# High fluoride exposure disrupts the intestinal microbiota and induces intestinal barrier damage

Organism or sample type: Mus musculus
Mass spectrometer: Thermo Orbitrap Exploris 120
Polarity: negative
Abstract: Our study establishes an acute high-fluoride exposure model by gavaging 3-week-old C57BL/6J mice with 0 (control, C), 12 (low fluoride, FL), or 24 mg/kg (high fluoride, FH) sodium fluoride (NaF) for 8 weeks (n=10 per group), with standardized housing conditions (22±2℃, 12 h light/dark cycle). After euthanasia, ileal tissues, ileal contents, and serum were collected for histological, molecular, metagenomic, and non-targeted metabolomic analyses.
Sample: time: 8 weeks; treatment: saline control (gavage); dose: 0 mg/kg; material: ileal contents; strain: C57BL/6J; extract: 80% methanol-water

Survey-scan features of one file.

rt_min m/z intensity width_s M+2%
0.96 311.0006 6.1e5 5 -
0.96 343.0792 5.9e5 3 -
0.96 457.0947 5.9e5 1 -
0.96 222.0074 5.5e5 2 -
0.96 454.0770 5.5e5 1 -
0.96 320.0440 5.5e5 2 -
0.96 223.0754 5.4e5 1 -
0.96 255.0472 5.4e5 2 -
0.96 286.9699 5.2e5 2 -
0.96 168.0178 5.2e5 2 -
0.96 292.1032 5.0e5 2 -
0.96 130.0508 4.9e5 3 -
0.96 275.0880 3.0e6 2 -
0.96 280.0682 2.2e6 2 -
0.96 306.0572 1.8e6 3 -
0.96 186.0404 1.2e6 2 -
0.96 248.9933 1.2e6 2 -
0.96 264.0001 1.1e6 2 -
0.96 239.0226 9.0e5 2 -
0.96 392.1127 8.4e5 2 -
0.96 264.0732 7.4e5 2 -
0.96 328.0893 7.4e5 1 -
0.96 166.0138 5.6e5 2 -
0.96 424.1024 5.3e5 2 -
0.96 200.1035 5.2e5 1 -
0.96 404.1301 3.9e6 2 -
0.96 312.0942 1.7e6 2 -
0.96 368.0760 1.7e6 3 -
0.96 321.1297 6.3e5 2 -
0.97 359.0973 6.2e5 3 -
0.97 116.0351 5.5e5 4 -
0.98 316.0336 9.8e5 2 -
0.98 158.0455 7.9e5 3 -
0.99 266.0889 1.3e6 3 -
0.99 248.0535 1.2e6 4 -
0.99 190.0353 5.8e5 3 -
1.00 267.1078 5.0e5 2 -
1.00 461.0644 2.1e6 3 6
1.00 373.9848 1.8e6 23 -
1.00 399.0953 9.2e5 3 -
1.00 300.0152 9.1e5 3 -
1.00 424.1353 7.9e5 2 -
1.00 506.0624 5.9e5 3 -
1.00 776.1984 5.7e5 2 -
1.01 221.0663 4.4e6 3 -
1.01 596.1327 3.7e6 2 9
1.01 325.9963 1.4e6 4 -
1.01 373.1356 1.0e6 3 -
1.01 542.2137 7.0e5 2 -
1.01 163.0397 5.5e5 2 -
1.01 245.1138 3.9e6 2 -
1.01 451.0356 1.3e6 3 31
1.01 512.0184 1.1e6 3 -
1.01 513.0258 1.1e6 3 -
1.01 217.0826 6.7e5 3 -
1.01 229.0825 5.9e5 2 -
1.02 231.1346 1.5e6 2 -
1.02 287.0701 8.9e5 3 -
1.02 96.9622 7.7e5 1 -
1.02 331.9527 5.5e5 5 -
1.03 206.0489 2.2e6 4 -
1.03 355.0443 7.6e5 3 -
1.03 203.1034 6.2e5 2 -
1.03 315.9795 1.7e6 8 -
1.03 204.0874 1.0e6 4 -
1.03 403.0322 8.5e5 6 -
1.03 299.9848 5.0e5 13 -
1.04 264.0180 7.9e5 6 -
1.04 282.0839 5.8e5 3 -
1.04 190.9281 8.1e5 3 -
1.05 309.1087 1.3e6 3 -
1.05 267.0731 9.5e5 3 -
1.05 219.0771 8.6e5 3 -
1.05 235.9257 7.1e5 6 -
1.05 408.1403 1.9e6 2 -
1.05 474.1028 7.4e5 3 -
1.06 115.0034 2.7e6 1 -
1.06 376.1351 2.2e6 3 -
1.06 317.0984 1.3e6 3 -
1.06 352.0810 9.0e5 2 -
1.06 332.1457 8.4e5 3 -
1.06 356.1089 6.2e5 2 -
1.06 255.9950 1.8e6 3 12
1.06 260.0230 1.5e6 4 -
1.06 274.1403 1.3e6 2 -
1.06 411.0852 9.2e5 2 -
1.06 341.0110 8.5e5 3 -
1.06 187.1084 8.5e5 2 -
1.06 184.0612 5.4e5 2 -
1.07 249.0070 3.8e6 5 5
1.07 112.9370 2.3e6 11 -
1.07 343.0774 1.8e6 2 -
1.07 294.0647 1.1e6 3 -
1.07 216.0509 7.2e5 3 -
1.07 393.0964 6.4e5 3 -
1.07 401.1668 1.2e6 2 -
1.07 302.0328 6.9e5 3 -
1.08 173.0928 3.6e6 2 -
1.08 494.1632 1.5e6 2 -
1.08 254.0699 1.2e6 3 -
1.08 447.1627 1.1e6 2 -
1.08 99.0086 8.8e5 3 -
1.08 222.0438 6.3e5 4 -
1.08 217.1190 6.2e5 3 -
1.08 976.3524 5.6e5 2 -
1.08 384.1151 3.4e6 2 4
1.08 73.0294 2.6e6 3 -
1.08 358.1246 1.8e6 4 -
1.08 312.0943 1.8e6 2 -
1.08 426.0636 1.0e6 4 -
1.08 440.1889 8.7e5 2 -
1.08 391.1030 7.5e5 2 -
1.08 243.0981 7.2e5 3 -
1.08 334.0764 6.7e5 2 -
1.08 382.0996 6.0e5 2 -
1.09 631.1526 1.7e6 2 -
1.09 569.1619 1.4e6 2 31
1.09 329.0845 7.2e5 2 -
1.09 497.1078 7.0e5 2 -
1.09 800.2811 5.9e5 1 -
1.09 397.1468 2.7e6 2 -
1.10 518.1745 3.5e6 2 6
1.10 231.0982 1.0e6 4 -
1.10 88.0402 9.3e5 3 -
1.10 370.1358 5.1e5 2 -
1.10 382.1358 1.5e6 2 -
1.10 324.0718 8.4e5 4 -
1.10 180.0155 6.2e5 3 -
1.11 503.1636 2.1e6 2 -
1.11 349.0450 1.7e6 3 -
1.11 252.0750 5.6e5 3 -
1.11 288.1194 5.5e5 3 -
1.11 259.1295 4.4e6 3 -
1.11 250.0386 2.5e6 5 5
1.11 342.9902 6.1e5 5 -
1.11 220.0644 5.7e5 3 -
1.12 287.0547 4.2e6 3 36
1.12 263.0230 2.1e6 6 -
1.12 262.1291 1.6e6 2 -
1.12 200.0561 5.9e5 4 -
1.12 319.0655 5.6e5 3 -
1.12 314.0737 5.5e5 2 -
1.12 96.9623 5.0e5 3 -
1.12 252.0543 1.6e6 3 -
1.12 205.0649 1.4e6 2 -
1.12 248.0229 7.2e5 8 -
1.12 567.1865 5.6e5 2 -
1.13 263.0768 2.3e6 3 -
1.13 205.0714 1.8e6 4 -
1.13 174.0768 1.5e6 3 -
1.13 308.0803 1.2e6 4 -
1.13 215.1033 9.9e5 3 -
1.13 235.0278 5.5e5 4 -
1.13 284.0250 5.0e5 6 -
1.13 130.0871 4.0e6 3 -
1.13 361.1058 3.0e6 4 15
1.13 491.1927 1.8e6 3 -
1.13 576.2817 9.2e5 2 -
1.13 360.0978 6.2e5 5 -
1.14 265.9883 1.7e6 4 37
1.14 235.0719 6.7e5 6 -
1.15 412.0599 1.6e6 5 -
1.15 406.1035 1.2e6 5 -
1.15 125.0354 1.0e6 3 -
1.15 281.9736 1.0e6 8 -
1.15 88.9879 1.0e6 16 -
1.15 255.9596 5.7e5 4 -
1.15 420.1979 5.1e5 3 -
1.15 325.1069 2.9e6 4 6
1.15 303.0496 2.8e6 3 32
1.15 186.0768 1.9e6 4 -
1.15 365.0400 1.3e6 3 -
1.15 201.1241 7.0e5 3 -
1.16 279.9950 3.8e6 6 9
1.16 147.0660 1.1e6 3 -
1.16 385.0226 1.0e6 14 -
1.16 403.9955 7.3e5 8 -
1.16 241.0461 6.2e5 3 -
1.16 330.0671 6.0e5 3 -
1.17 260.1248 6.3e5 4 -
1.17 335.0587 5.3e5 3 -
1.17 338.0511 7.9e5 8 -
1.18 274.1404 8.0e5 5 -
1.18 75.0086 1.3e6 2 -
1.21 293.0540 1.3e6 4 34
1.21 181.0364 6.2e5 4 -
1.22 219.0772 1.7e6 4 -
1.22 320.0729 1.5e6 4 -
1.22 303.0828 1.4e6 4 3
1.22 250.0750 8.2e5 4 -
1.22 355.0443 5.1e5 4 -
1.22 257.0775 1.4e6 4 -
1.23 238.0209 8.2e5 4 9
1.23 75.0086 1.3e6 1 -
1.25 75.0086 1.4e6 4 -
1.25 346.1247 6.9e5 5 -
1.26 194.0490 5.4e5 10 -
1.28 196.8845 9.9e5 34 -
1.29 87.0086 1.5e6 4 -
1.32 75.0086 1.3e6 5 -
